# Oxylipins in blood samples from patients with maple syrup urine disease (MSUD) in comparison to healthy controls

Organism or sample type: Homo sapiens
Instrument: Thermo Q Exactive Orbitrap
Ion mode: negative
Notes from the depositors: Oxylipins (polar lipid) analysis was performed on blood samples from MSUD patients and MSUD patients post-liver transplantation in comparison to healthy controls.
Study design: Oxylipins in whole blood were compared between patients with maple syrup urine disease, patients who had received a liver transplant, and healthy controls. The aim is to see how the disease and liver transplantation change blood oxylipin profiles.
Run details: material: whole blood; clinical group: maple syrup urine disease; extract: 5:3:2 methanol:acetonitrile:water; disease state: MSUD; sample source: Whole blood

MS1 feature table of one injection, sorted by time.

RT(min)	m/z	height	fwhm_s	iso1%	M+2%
0.61	146.969	2.4e5	6	-	-
0.61	418.745	2.4e5	4	-	-
0.61	362.784	1.6e5	2	-	-
0.62	154.897	4.2e5	7	-	-
0.62	304.906	2.7e5	2	-	-
0.62	246.941	2.3e5	2	-	-
0.62	176.935	2.3e5	3	-	-
0.62	498.758	1.6e5	2	-	-
0.63	434.904	4.2e5	3	-	-
0.63	414.797	4.0e5	4	-	-
0.63	187.014	3.8e5	6	-	-
0.63	112.922	3.5e5	6	-	-
0.63	450.878	3.5e5	4	-	-
0.63	246.874	3.3e5	4	-	-
0.63	198.074	3.3e5	4	-	-
0.63	460.907	2.9e5	2	-	-
0.63	197.043	2.5e5	4	-	-
0.63	308.916	2.5e5	3	-	-
0.63	742.069	2.4e5	3	-	-
0.63	212.020	2.4e5	6	-	-
0.63	488.730	2.3e5	4	-	-
0.63	211.001	2.2e5	4	-	-
0.63	402.771	2.0e5	3	-	-
0.63	482.784	1.8e5	3	-	-
0.63	154.995	1.7e5	3	-	-
0.63	520.868	3.9e5	4	-	-
0.63	386.870	3.8e5	3	-	-
0.63	346.810	3.5e5	4	-	-
0.63	338.067	3.2e5	4	-	-
0.63	394.739	3.0e5	5	-	-
0.63	350.758	2.9e5	4	-	-
0.63	304.833	2.8e5	4	-	-
0.63	241.012	2.6e5	3	-	-
0.63	543.945	2.6e5	2	-	-
0.63	444.933	2.6e5	3	-	-
0.63	164.071	2.6e5	6	-	-
0.63	408.852	2.4e5	3	-	-
0.63	478.701	2.3e5	4	-	-
0.63	406.996	2.2e5	3	-	-
0.63	494.675	2.2e5	4	-	-
0.63	527.971	2.0e5	3	-	-
0.63	504.895	2.0e5	2	-	-
0.63	213.017	2.0e5	2	-	-
0.63	170.832	1.9e5	3	-	-
0.63	549.168	1.8e5	3	-	-
0.63	378.942	1.7e5	2	-	-
0.64	536.842	4.5e5	3	-	-
0.64	410.977	4.3e5	4	-	-
0.64	463.978	4.2e5	3	-	-
0.64	574.817	4.1e5	5	-	-
0.64	370.896	4.0e5	3	-	-
0.64	671.084	3.5e5	4	-	-
0.64	522.865	3.4e5	4	-	-
0.64	464.908	3.3e5	3	-	-
0.64	202.988	3.3e5	6	-	-
0.64	449.000	3.2e5	3	-	-
0.64	681.069	3.1e5	3	-	-
0.64	478.884	3.0e5	2	-	-
0.64	687.056	2.9e5	3	-	-
0.64	357.030	2.5e5	3	-	-
0.64	612.772	2.5e5	3	-	-
0.64	382.849	2.4e5	3	-	-
0.64	180.921	2.3e5	2	-	-
0.64	393.006	2.3e5	2	-	-
0.64	404.768	2.2e5	4	-	-
0.64	164.947	2.2e5	3	-	-
0.64	390.954	2.1e5	2	-	-
0.64	396.737	2.1e5	4	-	-
0.64	154.918	2.1e5	2	-	-
0.64	172.990	2.0e5	2	-	-
0.64	388.995	4.4e5	4	-	-
0.64	478.902	4.1e5	5	-	-
0.64	214.048	3.9e5	9	-	-
0.64	131.035	3.7e5	5	-	-
0.64	670.731	3.6e5	3	-	-
0.64	556.845	3.3e5	5	-	-
0.64	444.953	3.2e5	5	-	-
0.64	572.819	3.1e5	4	-	-
0.64	596.799	3.0e5	4	-	-
0.64	448.933	2.9e5	3	-	-
0.64	190.038	2.9e5	7	-	-
0.64	654.758	2.7e5	3	-	-
0.64	643.114	2.7e5	2	-	-
0.64	448.005	2.4e5	2	-	-
0.64	430.962	2.4e5	3	-	-
0.64	472.756	2.4e5	4	-	-
0.64	474.753	2.3e5	3	-	-
0.64	408.716	2.1e5	4	-	-
0.64	659.087	2.1e5	2	-	-
0.64	598.796	2.1e5	2	-	-
0.64	546.688	1.9e5	4	-	-
0.65	352.755	3.9e5	5	-	-
0.65	217.012	3.9e5	4	-	-
0.65	278.822	3.9e5	4	-	-
0.65	180.930	3.8e5	4	-	-
0.65	143.034	3.7e5	6	-	-
0.65	164.956	3.2e5	4	-	-
0.65	538.839	3.2e5	3	-	-
0.65	420.742	3.1e5	4	-	-
0.65	462.928	2.9e5	5	-	-
0.65	347.058	2.9e5	4	-	-
0.65	594.800	2.8e5	3	-	-
0.65	250.843	2.7e5	4	-	-
0.65	392.742	2.7e5	4	-	-
0.65	194.860	2.4e5	4	-	-
0.65	466.939	2.3e5	2	-	-
0.65	580.825	2.1e5	2	-	-
0.65	276.845	2.1e5	2	-	-
0.65	464.973	2.0e5	2	-	-
0.65	354.752	1.9e5	3	-	-
0.65	170.892	1.7e5	3	-	-
0.65	188.045	3.9e5	6	-	-
0.65	338.778	3.8e5	5	-	-
0.65	275.018	3.8e5	4	-	-
0.65	254.816	3.6e5	5	-	-
0.65	176.889	3.6e5	6	-	-
0.65	226.065	3.0e5	4	-	-
0.65	270.791	3.0e5	5	-	-
0.65	470.669	2.9e5	5	-	-
0.65	266.817	2.9e5	4	-	-
0.65	322.804	2.9e5	5	-	-
0.65	160.914	2.7e5	5	-	-
0.65	204.019	2.4e5	4	-	-
0.65	390.975	2.4e5	3	-	-
0.65	325.125	2.3e5	2	-	-
0.65	238.842	2.0e5	4	-	-
0.65	213.049	1.7e5	4	-	-
0.66	176.009	4.0e5	5	-	-
0.66	218.994	4.0e5	6	-	-
0.66	310.151	3.7e5	5	-	-
0.66	161.993	3.4e5	5	-	-
0.66	484.646	2.5e5	5	-	-
0.66	298.114	2.3e5	3	-	-
0.66	588.794	1.9e5	2	-	-
0.66	402.682	4.5e5	4	-	-
0.66	558.843	3.8e5	4	-	-
0.66	292.807	3.5e5	4	-	-
0.66	403.976	3.4e5	3	-	-
0.66	257.934	2.9e5	4	-	-
0.66	205.017	2.9e5	5	-	-
0.66	382.714	2.7e5	4	-	-
0.66	632.776	2.7e5	3	-	-
0.66	266.807	2.6e5	3	-	-
0.66	468.672	2.6e5	5	-	-
0.66	590.791	2.5e5	4	-	-
0.66	412.711	2.5e5	5	-	-
0.66	502.882	2.3e5	3	-	-
0.66	426.980	2.3e5	4	-	-
0.66	462.638	2.2e5	2	-	-
0.66	230.064	2.0e5	2	-	-
0.67	294.804	4.4e5	5	-	-
0.67	410.713	3.9e5	5	-	-
0.67	226.949	3.8e5	6	-	-
0.67	156.924	3.8e5	10	-	-
0.67	476.614	3.6e5	4	-	-
0.67	386.708	3.6e5	4	-	-
0.67	474.617	3.5e5	4	-	-
0.67	192.863	3.4e5	5	-	-
0.67	422.970	3.3e5	10	-	-
0.67	532.576	2.9e5	3	-	-
0.67	287.052	2.9e5	10	-	-
0.67	516.887	2.9e5	5	-	-
0.67	550.547	2.8e5	3	-	-
0.67	456.647	2.5e5	2	-	-
0.67	534.861	2.5e5	4	-	-
0.67	416.657	2.4e5	2	-	-
0.67	518.884	2.4e5	4	-	-
0.67	576.815	2.3e5	3	-	-
0.67	648.751	2.2e5	2	-	-
0.67	496.903	2.2e5	9	-	-
0.67	296.801	2.1e5	5	-	-
0.67	536.571	2.1e5	2	-	-
0.67	460.641	4.2e5	4	-	-
0.67	534.573	3.6e5	3	-	-
0.67	330.746	3.0e5	4	-	-
0.67	398.687	2.8e5	3	-	-
0.67	486.643	2.5e5	4	-	-
0.67	494.906	2.3e5	7	-	-
0.67	518.599	2.1e5	2	-	-
0.67	542.605	1.9e5	3	-	-
0.67	220.082	1.8e5	2	-	-
0.67	315.893	1.8e5	3	-	-
0.67	199.022	1.7e5	3	-	-
0.68	147.048	4.1e5	8	-	-
0.68	203.995	4.1e5	5	-	-
0.68	241.960	3.8e5	6	-	-
0.68	338.689	3.1e5	3	-	-
0.68	132.885	2.8e5	6	-	-
0.68	224.563	2.8e5	5	-	-
0.68	442.669	2.4e5	2	-	-
0.68	168.027	2.3e5	6	-	-
0.68	191.983	2.1e5	4	-	-
0.68	478.612	1.9e5	2	-	-
0.68	458.643	4.1e5	4	-	-
0.68	403.988	2.6e5	4	-	-
0.68	400.705	2.1e5	3	-	-
0.69	322.715	4.3e5	3	-	-
0.69	246.785	4.2e5	4	-	-
0.69	219.978	3.7e5	5	-	-
0.69	470.580	3.7e5	3	-	-
